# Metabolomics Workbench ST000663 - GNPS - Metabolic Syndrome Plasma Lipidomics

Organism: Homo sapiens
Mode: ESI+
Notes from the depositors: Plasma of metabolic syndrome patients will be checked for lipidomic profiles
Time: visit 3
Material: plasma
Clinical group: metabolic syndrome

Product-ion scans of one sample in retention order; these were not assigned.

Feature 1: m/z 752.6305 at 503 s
#质荷比  相对强度 [%]
752.6316  100
479.3723  60
577.5134  33
453.3558  23
361.2734  13
611.5276  10
88.1131  8
479.4000  6
59.0632  6
327.2502  4
367.1929  3
119.0238  2
362.3022  2
149.0243  2

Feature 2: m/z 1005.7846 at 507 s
#质荷比  相对强度 [%]
1005.7698  100
391.2865  46
988.7494  36
609.5172  34
988.8025  28
282.2790  27
392.2860  25
580.5349  20
904.6958  15
310.3097  15
615.5830  13
279.1604  11
579.5239  11
583.5085  8
988.6629  8
579.5552  7
308.3040  7
167.0298  6

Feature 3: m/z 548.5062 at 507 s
#质荷比  相对强度 [%]
475.4127  100
419.3451  47
531.4161  39
107.0502  33
149.0592  32
419.3622  26
227.1732  16
548.5085  16
71.0824  12
219.1727  11
167.0710  10
205.1263  10
249.9499  8
222.8960  8
451.3678  8
222.7896  5

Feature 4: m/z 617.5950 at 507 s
#质荷比  相对强度 [%]
582.5387  100
617.6017  57
343.3113  39
582.5076  33
344.3171  25
342.3071  22
369.3673  16
315.2788  14
313.2640  14
344.3381  10
262.2480  9
263.2649  4

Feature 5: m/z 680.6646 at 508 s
#质荷比  相对强度 [%]
680.6600  100
663.4518  48
607.3869  20
59.0631  15
551.3229  13
495.2606  10
381.2950  6
383.3130  6
662.6479  6
519.4365  5
491.4074  5
409.3302  3
439.2059  3
604.5935  3
463.3824  2
547.4694  2
264.2655  2
383.3395  1

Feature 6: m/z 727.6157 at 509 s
#质荷比  相对强度 [%]
667.4816  100
645.5345  37
727.6049  30
645.6014  20
667.5196  14
337.1219  11
580.5245  11
453.3459  9
686.5375  8
686.5572  6
645.5525  5
59.0615  5
401.1833  4
590.3940  4

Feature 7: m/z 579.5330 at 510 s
#质荷比  相对强度 [%]
579.5333  100
97.0990  2
57.0723  1

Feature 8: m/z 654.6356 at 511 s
#质荷比  相对强度 [%]
654.6360  100
636.6243  34
383.3115  8
549.4785  7
644.5834  7
381.2971  5
495.4434  5
619.5666  4
264.2608  4
282.2780  4
300.2907  4
354.3834  4
355.2825  3
618.6245  2
354.3689  2
644.6000  2
264.2696  2
409.3338  2

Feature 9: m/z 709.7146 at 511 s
#质荷比  相对强度 [%]
709.7159  100
88.1136  41
604.6026  37
264.2707  13
670.6155  11
622.6057  11
630.6312  9
670.5892  6
668.2332  5
707.3990  3
586.5981  3
692.5809  2
632.6243  2
608.5664  2
432.3592  1

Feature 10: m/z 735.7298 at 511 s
#质荷比  相对强度 [%]
735.7319  100
88.1138  34
630.6133  26
648.6283  10
264.2661  7
184.0726  4
648.6572  2
437.3344  2
717.6876  1
675.5443  1
628.2674  1
604.6021  1
433.3046  1
419.2910  1

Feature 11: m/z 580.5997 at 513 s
#质荷比  相对强度 [%]
580.5979  100
268.2988  38
563.5000  13
312.3263  10
562.5778  7
562.5975  3
562.6167  3
240.2639  3

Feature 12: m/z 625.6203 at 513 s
#质荷比  相对强度 [%]
607.6088  100
605.6058  18
608.5096  16
590.5598  14
266.2757  12
238.2397  10
607.5588  10
606.5817  10
236.2351  8
606.6178  8
237.2345  7
225.2379  5
340.3002  4
606.6083  4

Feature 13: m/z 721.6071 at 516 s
#质荷比  相对强度 [%]
59.0627  100
580.5447  80
369.3426  77
604.5935  57
205.0911  50
661.5100  43
661.5427  43
314.1512  41
264.2782  38
630.6150  34
606.6270  33
648.6498  25
321.2065  21
184.0759  18
630.5901  17
240.8527  16
432.3473  14
661.4846  13

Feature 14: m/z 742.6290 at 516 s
#质荷比  相对强度 [%]
742.6391  100
352.3575  27
725.5298  21
184.0663  14
184.0836  7
165.0865  7

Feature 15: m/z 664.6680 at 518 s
#质荷比  相对强度 [%]
646.6412  100
664.6594  90
279.2886  19
278.2825  19
280.2864  15
59.0637  11
645.6357  10
629.5628  9
440.2116  8
647.5383  8
608.3928  8
297.2925  7
607.3817  7
647.6750  6
628.6427  6
629.5247  4
584.4524  4
628.6166  4

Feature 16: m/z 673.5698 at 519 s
#质荷比  相对强度 [%]
673.5755  100
673.6271  71
672.6156  22
673.3279  11
673.5081  2
673.6725  2

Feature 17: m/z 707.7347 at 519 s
#质荷比  相对强度 [%]
59.0624  100
690.5787  68
644.6342  66
410.3361  47
407.3148  45
602.5147  42
574.4941  39
631.6208  35
409.3313  35
630.6034  29
672.5553  28
102.1302  23
408.3200  23
334.2808  22
436.3583  21
412.3480  21
262.2552  19
433.3364  16

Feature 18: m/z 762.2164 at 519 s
#质荷比  相对强度 [%]
762.2186  100
184.0720  6
282.0513  6
343.0261  6
283.0501  5
301.0563  4
281.0597  4
507.1024  3
344.0223  3
431.1120  3
221.0827  3
308.2966  3
662.6321  3
507.1260  3
432.0910  2
505.1334  2
419.0193  2
726.5450  2

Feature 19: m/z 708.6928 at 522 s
#质荷比  相对强度 [%]
708.6943  100
667.2333  16
673.5559  16
59.0627  13
579.5324  12
645.6296  7
549.4767  7
548.4601  7
410.3374  5
88.1139  5
593.5043  4
434.3272  4
645.6692  4
650.6448  3
632.6274  3
335.2823  3
593.5530  3
184.0715  2

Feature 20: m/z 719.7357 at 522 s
#质荷比  相对强度 [%]
719.7407  100
659.6213  72
88.1138  44
632.6292  29
651.6442  26
589.4752  19
702.6283  8
450.3703  6
266.2861  5
684.5812  4
633.6395  4

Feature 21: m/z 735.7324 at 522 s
#质荷比  相对强度 [%]
618.6124  100
735.7330  43
636.6304  39
264.2675  25
88.1142  18
630.6267  16
418.3428  13
438.3593  11
184.0717  10
675.5897  9
313.2862  7
600.6140  7
282.2742  7
600.6036  7
283.2876  6
262.2540  6
354.3648  6
436.3553  5

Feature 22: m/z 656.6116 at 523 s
#质荷比  相对强度 [%]
439.3777  100
411.3433  28
467.4047  24
383.3145  8
621.5858  7
495.4375  6
591.3694  6
309.0450  4
523.4908  3

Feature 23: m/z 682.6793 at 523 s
#质荷比  相对强度 [%]
619.6168  100
665.4593  74
682.6776  35
609.3881  32
553.3391  30
264.2710  26
497.2746  20
665.5753  20
601.6044  17
617.6193  15
637.6324  13
265.2668  13
59.0636  12
493.4226  10
618.6088  9
496.2638  8
552.3297  6
292.2199  6

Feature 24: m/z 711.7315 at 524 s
#质荷比  相对强度 [%]
634.5206  100
578.4587  30
711.7362  17
648.6337  15
694.5364  12
311.1693  9
88.1124  8
633.5338  7
624.6276  7
606.5995  7
637.6451  6
265.2625  4
369.3550  4
618.6316  4
578.4883  4
577.4523  4
264.2727  4
413.3182  3

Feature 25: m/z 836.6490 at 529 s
#质荷比  相对强度 [%]
836.6417  100
361.2711  16
476.3858  12
184.0743  4
801.6824  4
484.2861  3
716.4548  3
695.6288  3
547.4666  3
695.6568  2
653.6040  2
573.4816  2
818.6385  2
793.5839  2
776.5250  1
545.4478  1
801.7106  1
642.6338  1

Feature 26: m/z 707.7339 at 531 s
#质荷比  相对强度 [%]
707.7350  100
88.1124  52
644.6403  18
602.6169  15
620.6445  14
620.6224  11
662.6343  6
639.6567  4
620.4906  3
705.4678  3
266.2878  3
262.2502  3
672.6011  3
524.4924  3
620.5375  3
524.4675  3
414.2643  2
369.3450  2

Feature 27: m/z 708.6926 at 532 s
#质荷比  相对强度 [%]
708.6942  100
491.4095  30
519.4417  26
411.3446  25
437.3653  14
59.0627  10
88.1125  8
547.4705  8
463.3777  7
409.3324  7
575.5027  6
465.3998  6
691.5980  5
521.4515  5
621.6223  5
493.4222  4
632.6243  4
369.3532  3

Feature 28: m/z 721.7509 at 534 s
#质荷比  相对强度 [%]
370.3533  100
721.7501  96
686.6064  46
369.3477  42
704.5784  34
634.6308  31
88.1132  27
313.1388  20
580.5357  20
658.6520  18
622.6511  15
102.1303  14
59.0657  14
658.6621  12
634.6583  12
161.1350  9
187.1504  8
314.1523  8

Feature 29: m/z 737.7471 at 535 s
#质荷比  相对强度 [%]
737.7455  100
88.1135  39
632.6319  34
650.6360  8
264.2706  6
579.5380  2
702.5657  2
614.6144  2
720.6124  1
735.3450  1

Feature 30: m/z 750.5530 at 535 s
#质荷比  相对强度 [%]
750.5513  100
632.6288  14
650.6323  6
264.2691  5
88.1139  5
163.0728  3
633.6411  3
549.5048  3
343.1634  3
265.2737  3
521.4550  2
360.1815  2
343.1451  2
390.2626  1
651.6638  1
59.0613  1

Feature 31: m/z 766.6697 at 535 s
#质荷比  相对强度 [%]
766.6748  100
88.1137  13
581.5429  13
184.0713  13
706.4996  11
580.5383  10
102.1306  8
291.2265  5
282.2778  2
177.1109  2

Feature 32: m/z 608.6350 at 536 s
#质荷比  相对强度 [%]
608.6288  100
590.6166  31
268.2989  24
340.3548  10
286.3090  3
606.6508  1
591.3625  1

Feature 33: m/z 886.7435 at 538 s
#质荷比  相对强度 [%]
886.7359  100
851.7098  34
589.4847  25
869.7027  18
869.7356  12
599.4938  11
573.4835  9
672.6190  6
869.6273  6
706.6910  6
613.4836  5
615.4850  5
590.4886  5
575.5108  4
259.2066  4
279.0842  3
601.4846  3
184.0777  3

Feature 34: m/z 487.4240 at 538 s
#质荷比  相对强度 [%]
427.3512  100
165.0886  71
445.3694  51
88.1139  26
191.1114  22
163.0799  21
207.0940  12
81.0689  11
177.0951  11
179.0698  5

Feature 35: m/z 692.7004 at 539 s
#质荷比  相对强度 [%]
692.6984  100
675.5780  37
674.6388  32
657.5916  31
307.2679  17
59.0634  17
393.3517  11
339.2954  8
393.3343  7
657.5557  6
595.2359  5
577.5130  5
264.2737  4
368.3947  1
339.2780  1

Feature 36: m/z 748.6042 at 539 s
#质荷比  相对强度 [%]
748.6071  100
432.3513  23
450.3628  11
730.5793  5
492.3779  4
184.0748  3
468.3731  2
688.5884  2
341.0957  1
149.1335  1
492.3319  1
432.4001  1

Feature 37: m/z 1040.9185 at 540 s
#质荷比  相对强度 [%]
632.6317  100
650.6416  45
614.6228  7
264.2694  6
1040.9156  5

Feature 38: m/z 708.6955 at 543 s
#质荷比  相对强度 [%]
549.4836  100
708.6913  64
435.3451  46
411.3451  28
575.4998  22
409.3296  20
437.3603  19
603.5319  12
521.4540  11
463.3754  11
59.0631  10
407.3136  7
673.5950  4
691.5848  4

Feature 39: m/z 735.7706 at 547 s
#质荷比  相对强度 [%]
576.5037  100
575.5024  23
462.3643  19
438.3629  16
461.3616  12
437.3583  10
548.4686  8
436.3507  5
735.7671  5
602.5162  4
490.3955  4
435.3460  4
440.3802  4
464.3839  4
463.3759  3

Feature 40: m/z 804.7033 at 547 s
#质荷比  相对强度 [%]
575.5009  100
413.2608  56
414.2659  52
495.4378  45
573.4819  44
493.4215  42
601.5189  31
88.1136  29
521.4528  18
184.0742  15
545.4644  14
787.6318  13
621.4642  13
547.4717  12
787.6530  12
786.7474  12
577.5294  12
577.5100  11

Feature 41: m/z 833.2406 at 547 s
#质荷比  相对强度 [%]
833.2375  100
184.0738  19
355.0690  12
356.0686  9
281.0507  5
430.0822  5
299.0605  3
282.0523  2
221.0892  2
429.0853  2
359.0175  2
341.0166  2
815.7034  2
520.4324  2
504.1078  2
222.0911  2
601.4893  1
504.0720  1

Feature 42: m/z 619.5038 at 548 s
#质荷比  相对强度 [%]
619.5055  100
353.2102  14
563.4368  13
297.1524  12
507.3831  12
535.4195  6
563.4565  4
311.1766  3
241.0823  3
601.4913  3
299.1740  2
243.1037  2
299.1618  1
283.1405  1
255.1006  1
81.0728  1

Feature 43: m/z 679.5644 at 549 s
#质荷比  相对强度 [%]
679.5598  100
661.6802  31
637.5239  24
619.5222  22
634.6480  17
563.4546  12
661.6498  12
619.4923  11
620.5121  11
353.2089  10
507.3793  10
369.3528  8
634.6774  6
621.5269  6
577.3330  6
310.3072  4
249.2857  4
619.4667  2

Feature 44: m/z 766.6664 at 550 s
#质荷比  相对强度 [%]
766.6638  100
679.5569  41
184.0729  39
88.1136  34
581.5305  32
167.0712  19
619.5013  11
480.3616  9
447.3833  9
749.6106  9
625.4773  8
601.5259  8
487.3761  7
102.1267  7
461.3583  7
706.5620  6
159.1194  5
625.5126  5

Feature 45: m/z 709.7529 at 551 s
#质荷比  相对强度 [%]
709.7463  100
429.3716  65
88.1143  63
674.6255  43
646.6431  41
622.6494  26
264.2692  21
524.4730  18
628.6432  17
303.2280  13
646.6239  12
464.3734  12
664.6532  11
282.2760  11
340.2931  9
177.0916  9
191.1361  8
445.3646  7

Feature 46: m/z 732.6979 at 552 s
#质荷比  相对强度 [%]
732.6935  100
184.0736  27
88.1132  18
370.3565  9
646.6526  8
697.6154  7
371.3572  7
369.3479  7
411.3676  6
435.3928  6
697.5796  6
337.2700  5
549.4773  3
715.6066  3
730.3002  2
715.6300  2
715.6791  2
647.5562  2

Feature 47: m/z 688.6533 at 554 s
#质荷比  相对强度 [%]
688.6506  100
369.3503  11
653.6243  3
671.5683  3
319.2274  3
320.2274  2
686.3881  2
653.6050  1
147.1186  1
203.1858  1
287.2815  1
383.3310  1
671.5994  1
653.5939  1
388.3705  1
373.2730  1

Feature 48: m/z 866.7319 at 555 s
#质荷比  相对强度 [%]
831.7310  100
849.7372  77
577.5084  74
575.4896  65
579.5546  57
549.4900  53
808.5903  45
567.5012  41
831.6921  40
576.5054  37
566.4777  33
550.4904  28
574.4847  27
849.6341  26
430.3677  26
578.4940  25
551.4858  23
429.3808  20

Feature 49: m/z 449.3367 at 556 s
#质荷比  相对强度 [%]
449.3301  100
59.0626  73

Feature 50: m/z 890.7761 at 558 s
#质荷比  相对强度 [%]
855.7372  100
890.7693  76
599.5020  27
573.4858  26
601.5140  24
577.5130  20
575.5016  13
591.4882  10
837.7233  9
261.2204  8
603.5259  6
873.7380  5
590.4832  5
593.5033  4
592.4974  4

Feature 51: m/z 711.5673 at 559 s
#质荷比  相对强度 [%]
711.5624  100
438.3688  12
437.3569  10
578.5154  9
552.5060  9
412.3512  7
343.2223  6
411.3526  5
465.3920  5
577.5207  5
551.4991  4
606.5505  4
496.4532  4
524.4752  4
410.3245  4
521.4655  3
369.3513  3
466.3905  3

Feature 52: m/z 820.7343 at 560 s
#质荷比  相对强度 [%]
820.7241  100
102.1288  25
184.0720  9
803.6557  8
413.3728  6
88.1141  6
669.5587  6
743.6170  5
761.5466  4
733.5602  4
430.2432  4
803.6829  4
563.4988  4
547.3937  4
786.6038  3
575.4938  3
802.7662  2
803.7502  2

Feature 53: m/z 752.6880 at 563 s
#质荷比  相对强度 [%]
752.6802  100
88.1122  29
535.4675  4
563.4822  3
493.4189  3
361.2677  2
578.5102  2
578.5306  2
508.4399  2
492.4021  2
455.3996  2
350.2733  2
549.4719  1
465.3881  1
343.1557  1
59.0648  1

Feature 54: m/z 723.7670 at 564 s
#质荷比  相对强度 [%]
723.7640  100
88.1121  51
688.6223  42
59.0618  36
424.3762  20
721.4470  18
636.6692  17
663.5580  17
338.2755  12
706.5889  12
618.6431  11
706.4676  10
608.5592  9
706.6380  8
650.6693  6
340.2862  6
423.3592  5
687.5396  5

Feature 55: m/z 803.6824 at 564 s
#质荷比  相对强度 [%]
803.6796  100
413.2641  90
785.5775  20
59.0628  14
786.6320  6
578.5195  5
767.6040  5
184.0699  5
785.5453  4
411.9464  4
577.5178  3
301.1400  3

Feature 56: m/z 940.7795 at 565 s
#质荷比  相对强度 [%]
940.7758  100
905.7567  35
603.5315  23
429.3730  17
461.3618  8
623.5012  7
577.5192  6
643.5146  6
419.3520  5
923.7676  5
649.5168  4
639.4922  4
923.7256  4
601.5375  3
619.5165  3
667.5187  3
923.6075  3
575.5015  3

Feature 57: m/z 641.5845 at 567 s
#质荷比  相对强度 [%]
369.3509  100
641.5768  14
606.5273  13
273.2587  11
233.2239  7
257.2306  5
250.1833  4
251.1184  3
235.2478  3

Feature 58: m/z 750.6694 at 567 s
#质荷比  相对强度 [%]
750.6671  100
88.1134  19
453.3936  10
575.5010  7
477.3914  7
491.4088  4
561.4821  4
479.4099  2
451.3776  2
505.4249  2
547.4688  2
533.4543  2
549.4852  2
465.3914  1
589.5179  1
493.4211  1
507.4402  1
563.5035  1

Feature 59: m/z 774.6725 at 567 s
#质荷比  相对强度 [%]
774.6622  100
756.5472  22
184.0732  14
88.1130  9
573.4872  7
477.3947  5
479.4077  5
756.7193  3
503.4101  3
756.5913  2
475.3813  2
453.4034  2
264.2644  1
545.4564  1
489.3839  1
756.7489  1
689.5688  1
601.5118  1

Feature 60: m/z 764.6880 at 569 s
#质荷比  相对强度 [%]
764.6804  100
102.1279  28
579.5289  9
577.5093  5
495.4375  3
467.4025  3
519.4326  3
490.3957  3
576.5053  2
491.4021  2
605.5369  2
575.4923  2
547.4714  2
439.3769  2
496.4404  2
465.3867  2
747.6315  1
551.4917  1

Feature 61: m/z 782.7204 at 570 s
#质荷比  相对强度 [%]
551.4990  100
523.4663  59
184.0722  39
88.1130  35
495.4407  10
765.6539  9
509.4182  4

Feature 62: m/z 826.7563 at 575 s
#质荷比  相对强度 [%]
625.5193  100
505.4223  89
809.6553  53
808.5824  43
808.7589  41
587.4968  34
481.4236  31
553.4339  26
184.0729  23
573.4881  21
567.4361  21
529.3978  18
339.2873  18
808.6155  18
575.5004  17
546.5224  17
569.4524  16
522.5262  16

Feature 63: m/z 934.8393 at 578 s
#质荷比  相对强度 [%]
623.4999  100
917.7261  29
625.5139  17
88.1129  9
599.4905  8
899.7155  6
635.4823  6
874.7109  5
589.4821  5
621.4779  5
633.5093  4
647.4937  4
607.5595  4
847.7269  3
661.4703  3

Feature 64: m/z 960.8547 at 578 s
#质荷比  相对强度 [%]
960.8477  100
649.5164  15
88.1128  9
943.7169  4
651.5431  3
647.5046  3
943.7524  3
625.5103  2
623.5005  2
613.4775  1
943.7919  1
639.4936  1
337.2709  1
673.5186  1
943.5998  1
641.5013  1
900.6509  1
571.4657  1

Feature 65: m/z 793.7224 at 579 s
#质荷比  相对强度 [%]
495.4341  100
494.4221  86
496.4349  81
575.4948  74
576.4952  65
521.4495  57
493.4144  48
522.4540  47
776.6740  45
604.5252  41
547.4607  39
520.4386  37
548.4628  36
603.5167  31
549.4713  31
578.5149  30
492.4107  27
550.4828  21

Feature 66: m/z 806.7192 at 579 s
#质荷比  相对强度 [%]
184.0732  100
577.5208  97
623.5090  26
59.0639  25
789.6552  22
789.6841  13
533.4232  12
747.4882  10
533.3906  9
789.6318  9
771.6108  9
589.5040  7
60.0810  5
523.4816  4
313.2902  4

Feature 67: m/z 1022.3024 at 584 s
#质荷比  相对强度 [%]
1022.2945  100
1003.8607  14
59.0624  6
986.9511  2
791.6704  1
620.5818  1
1003.8156  1
603.6030  1
848.6596  1
821.6520  1
102.1311  1
630.6566  1
263.2493  1
577.5818  1

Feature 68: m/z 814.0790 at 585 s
#质荷比  相对强度 [%]
184.0717  100
795.7297  8
185.0730  8
513.3854  6
578.5078  5
811.0607  5
795.6720  5
600.5043  4
553.5164  4
124.9968  3

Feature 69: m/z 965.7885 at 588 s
#质荷比  相对强度 [%]
429.3716  100
965.7853  79
445.3657  16
430.3745  5

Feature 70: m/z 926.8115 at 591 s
#质荷比  相对强度 [%]
926.8043  100
102.1287  25
601.5227  12
430.3741  6
909.7105  4
431.3740  3
603.5274  2
908.8189  2
614.5199  2
429.3656  2
88.1145  2
839.7759  1
599.5037  1
909.7556  1
575.5063  1
60.0901  1
873.6831  1
866.6639  1

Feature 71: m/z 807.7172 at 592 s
#质荷比  相对强度 [%]
807.7122  100
575.5018  15
521.4537  12
519.4376  12
495.4364  12
493.4198  11
547.4675  10
59.0631  10
549.4860  9
184.0726  3
578.5261  2
510.4529  2
577.5124  2
185.0748  2
792.6999  2
605.5474  2
603.5302  1
550.4770  1

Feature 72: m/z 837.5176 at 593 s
#质荷比  相对强度 [%]
837.5156  100
577.5125  31
578.5140  20
88.1131  19
549.4929  17
551.4984  15
463.4870  14
550.4775  7
605.5522  6
820.7283  5
524.4656  5
552.5088  4
184.0716  4
606.5360  3
577.5486  3
429.3736  2
552.4871  2
313.2717  2

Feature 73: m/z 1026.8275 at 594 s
#质荷比  相对强度 [%]
1026.8276  100
429.3712  70
445.3660  17
430.3813  7
88.1127  5
184.0720  5
446.3704  4
966.7191  2
401.3420  2

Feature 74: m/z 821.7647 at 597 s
#质荷比  相对强度 [%]
523.4612  100
522.4536  90
524.4628  71
521.4485  68
547.4620  58
575.4908  50
548.4666  50
576.4978  48
604.5238  48
549.4756  44
603.5234  40
550.4797  31
804.7020  30
577.5074  27
520.4409  27
546.4571  20
578.5090  20
602.5195  17
